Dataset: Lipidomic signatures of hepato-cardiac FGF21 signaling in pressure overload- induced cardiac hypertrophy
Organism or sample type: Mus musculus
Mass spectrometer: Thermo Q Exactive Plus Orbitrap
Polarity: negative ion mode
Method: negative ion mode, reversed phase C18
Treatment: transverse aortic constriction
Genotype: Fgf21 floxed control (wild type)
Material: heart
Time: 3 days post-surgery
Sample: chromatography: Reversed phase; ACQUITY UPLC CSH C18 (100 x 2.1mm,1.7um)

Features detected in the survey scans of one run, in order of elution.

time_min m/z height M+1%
8.90 926.493 1.3e5 -
8.90 483.009 9.1e4 -
8.90 363.009 7.5e4 -
8.90 189.007 6.5e4 -
8.91 547.021 9.0e4 -
8.91 192.988 8.4e4 -
8.91 509.025 7.8e4 -
8.91 909.458 7.4e4 -
8.91 379.021 6.2e4 -
8.92 205.009 8.0e4 -
8.92 257.005 7.3e4 -
8.92 389.006 7.0e4 -
8.92 507.028 6.9e4 -
8.92 447.008 6.3e4 -
8.93 342.855 1.4e5 -
8.93 365.025 1.2e5 -
8.93 305.023 1.1e5 -
8.93 487.021 8.7e4 -
8.93 301.012 7.4e4 -
8.93 816.604 6.7e4 -
8.93 190.993 6.7e4 -
8.93 431.033 6.6e4 -
8.94 812.582 1.5e5 57
8.94 200.118 1.3e5 -
8.94 311.169 1.0e5 -
8.94 551.034 8.5e4 -
8.94 194.923 8.5e4 -
8.94 262.995 8.3e4 -
8.94 583.040 8.0e4 -
8.94 557.025 7.8e4 -
8.94 449.024 7.5e4 -
8.94 565.049 7.4e4 -
8.94 591.048 6.5e4 -
8.95 341.858 1.2e5 -
8.95 405.017 1.0e5 -
8.95 186.998 9.2e4 -
8.95 465.054 6.4e4 -
8.96 241.010 1.8e5 -
8.96 212.997 9.8e4 -
8.96 369.000 9.6e4 -
8.97 297.163 7.4e4 -
8.98 469.030 1.1e5 -
8.98 419.033 1.0e5 -
8.98 201.940 1.0e5 -
8.98 555.028 6.8e4 -
8.98 517.031 6.6e4 -
9.00 337.030 1.1e5 -
9.00 300.992 9.1e4 -
9.00 547.058 7.2e4 -
9.00 204.989 6.6e4 -
9.00 513.036 6.2e4 -
9.01 291.007 1.3e5 -
9.01 226.994 1.1e5 -
9.01 340.860 1.0e5 -
9.01 183.006 9.0e4 -
9.01 413.006 7.7e4 -
9.01 625.050 7.6e4 -
9.01 940.472 7.3e4 -
9.01 601.031 7.1e4 -
9.01 647.053 6.5e4 -
9.02 245.004 8.5e4 -
9.02 264.991 6.8e4 -
9.02 763.512 6.3e4 -
9.02 320.998 6.2e4 -
9.03 923.475 2.5e5 55
9.03 874.471 1.3e5 60
9.03 333.019 9.1e4 -
9.03 369.036 8.5e4 -
9.03 787.550 7.9e4 -
9.03 631.041 6.9e4 -
9.04 919.558 1.6e5 -
9.04 451.039 1.1e5 -
9.04 479.034 9.5e4 -
9.04 381.019 7.0e4 -
9.04 587.016 6.4e4 -
9.05 173.925 2.1e5 -
9.05 200.997 1.3e5 -
9.05 367.021 8.7e4 -
9.05 347.014 8.6e4 -
9.05 228.992 6.6e4 -
9.05 224.995 6.2e4 -
9.07 435.028 7.7e4 -
9.07 255.006 7.6e4 -
9.07 559.021 7.5e4 -
9.07 286.996 6.8e4 -
9.08 954.508 2.5e5 -
9.08 527.015 7.1e4 -
9.09 159.978 1.6e5 -
9.09 922.476 7.4e4 -
9.09 573.037 6.5e4 -
9.10 872.565 1.9e5 -
9.10 323.014 1.3e5 -
9.10 750.566 7.4e4 -
9.10 525.056 6.5e4 -
9.10 336.993 6.3e4 -
9.11 209.004 1.2e5 -
9.11 308.998 8.1e4 -
9.11 741.582 7.7e4 72
9.11 230.988 7.5e4 -
9.11 459.028 7.4e4 -
9.11 429.017 6.4e4 -
9.12 156.980 2.4e5 -
9.12 866.593 1.1e5 51
9.12 401.006 1.0e5 -
9.12 198.941 9.5e4 -
9.12 796.547 9.0e4 -
9.12 303.008 7.4e4 -
9.12 559.041 7.0e4 -
9.12 224.998 6.3e4 -
9.14 952.508 2.5e5 -
9.14 1458.091 2.4e5 81
9.14 846.445 1.4e5 -
9.14 283.001 1.1e5 -
9.14 202.939 1.1e5 -
9.14 176.997 1.0e5 -
9.14 212.997 8.9e4 -
9.14 511.040 8.5e4 -
9.14 351.046 6.4e4 -
9.14 188.887 6.3e4 -
9.15 918.555 3.0e5 -
9.15 842.593 1.4e5 -
9.15 170.986 1.4e5 -
9.15 906.624 8.4e4 -
9.15 475.022 7.6e4 -
9.15 481.030 7.2e4 -
9.15 822.569 7.2e4 -
9.15 164.996 6.6e4 -
9.16 233.004 1.4e5 -
9.16 187.977 1.3e5 -
9.16 160.891 1.3e5 -
9.16 501.036 9.1e4 -
9.16 158.892 7.6e4 -
9.16 873.568 7.5e4 -
9.16 453.018 7.4e4 -
9.16 206.942 7.4e4 -
9.16 603.028 6.6e4 -
9.17 955.509 1.1e5 -
9.17 824.582 9.5e4 -
9.17 730.531 7.7e4 -
9.17 287.013 7.3e4 -
9.17 449.007 7.1e4 -
9.17 284.997 7.1e4 -
9.17 689.062 6.6e4 -
9.17 269.006 6.5e4 -
9.18 827.629 1.7e5 65
9.18 821.567 9.5e4 -
9.18 335.014 8.1e4 -
9.19 192.928 1.7e5 -
9.19 215.013 6.9e4 -
9.19 920.560 6.6e4 -
9.19 274.996 6.5e4 -
9.20 850.562 2.2e5 59
9.20 339.009 1.1e5 -
9.20 245.004 9.5e4 -
9.20 230.987 8.8e4 -
9.20 843.595 7.7e4 -
9.20 409.031 6.9e4 -
9.20 517.031 6.5e4 -
9.21 729.528 2.9e5 -
9.21 247.000 1.3e5 -
9.21 572.482 9.4e4 -
9.21 908.461 8.6e4 -
9.21 611.034 8.3e4 -
9.21 427.021 7.9e4 -
9.21 244.985 6.5e4 -
9.22 909.459 2.5e5 -
9.22 387.027 1.4e5 -
9.22 222.999 1.1e5 -
9.22 353.025 9.9e4 -
9.22 214.993 9.5e4 -
9.22 235.000 8.7e4 -
9.22 575.053 7.9e4 -
9.22 655.042 7.5e4 -
9.22 331.003 7.4e4 -
9.22 515.052 7.3e4 -
9.22 401.043 7.3e4 -
9.22 835.570 7.0e4 -
9.22 445.032 6.9e4 -
9.22 255.026 6.9e4 -
9.23 696.489 3.1e5 52
9.23 650.498 2.6e5 36
9.23 437.023 1.1e5 -
9.23 206.988 8.9e4 -
9.23 222.884 8.7e4 -
9.23 262.995 8.4e4 -
9.23 185.002 8.4e4 -
9.23 403.022 7.9e4 -
9.23 353.005 7.5e4 -
9.23 525.019 7.0e4 -
9.23 161.893 6.7e4 -
9.23 563.034 6.4e4 -
9.23 621.038 6.3e4 -
9.24 599.501 2.0e5 36
9.24 385.011 7.7e4 -
9.24 303.008 7.2e4 -
9.24 826.562 6.7e4 -
9.24 697.049 6.6e4 -
9.25 910.462 1.4e5 -
9.25 483.046 9.1e4 -
9.25 850.597 6.5e4 -
